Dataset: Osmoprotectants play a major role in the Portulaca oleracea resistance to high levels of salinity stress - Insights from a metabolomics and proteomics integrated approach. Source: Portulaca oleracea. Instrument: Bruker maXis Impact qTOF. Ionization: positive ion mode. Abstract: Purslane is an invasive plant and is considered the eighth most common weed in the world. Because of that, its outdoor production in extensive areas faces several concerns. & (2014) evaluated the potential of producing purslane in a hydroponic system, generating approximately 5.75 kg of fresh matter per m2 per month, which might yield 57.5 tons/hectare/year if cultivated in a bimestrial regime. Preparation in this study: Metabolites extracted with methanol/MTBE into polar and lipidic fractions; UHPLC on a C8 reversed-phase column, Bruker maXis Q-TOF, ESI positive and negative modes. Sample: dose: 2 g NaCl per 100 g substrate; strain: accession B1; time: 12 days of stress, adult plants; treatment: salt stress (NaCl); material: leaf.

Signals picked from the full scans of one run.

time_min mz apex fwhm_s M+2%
0.08 315.2 6.5e3 2 -
0.08 840.8 4.1e3 4 -
0.08 217.1 3.7e3 2 -
0.08 91.0 1.2e5 3 -
0.08 413.3 2.4e4 2 -
0.08 284.3 9.9e3 2 -
0.08 635.9 8.7e3 3 -
0.08 329.2 8.2e3 2 -
0.08 550.6 7.9e3 2 -
0.08 360.3 6.4e3 2 -
0.08 353.3 5.6e3 2 -
0.08 522.6 5.1e3 2 -
0.08 271.2 4.9e3 2 -
0.08 470.3 4.2e3 2 -
0.08 178.1 4.1e3 2 -
0.08 690.2 4.1e3 2 -
0.08 340.4 3.3e3 2 -
0.08 339.2 3.2e3 2 -
0.08 691.2 3.0e3 2 -
0.09 301.1 4.4e4 3 -
0.09 199.1 1.8e4 4 -
0.09 368.4 1.3e4 2 -
0.09 140.1 7.5e3 5 -
0.09 261.1 3.9e3 2 -
0.09 325.2 3.1e3 2 -
0.09 227.0 8.8e5 2 1
0.09 430.9 2.7e5 4 2
0.09 839.3 8.1e3 2 -
0.09 668.9 4.4e3 3 -
0.09 493.3 3.0e3 2 -
0.10 362.9 2.7e5 3 2
0.10 159.0 1.1e5 3 -
0.10 566.9 1.1e5 4 4
0.10 702.9 1.0e5 4 5
0.10 498.9 9.2e4 4 3
0.10 770.9 8.5e4 4 -
0.10 634.9 8.1e4 4 -
0.10 838.8 7.8e4 4 -
0.10 294.9 4.6e4 3 -
0.10 974.8 4.5e4 3 7
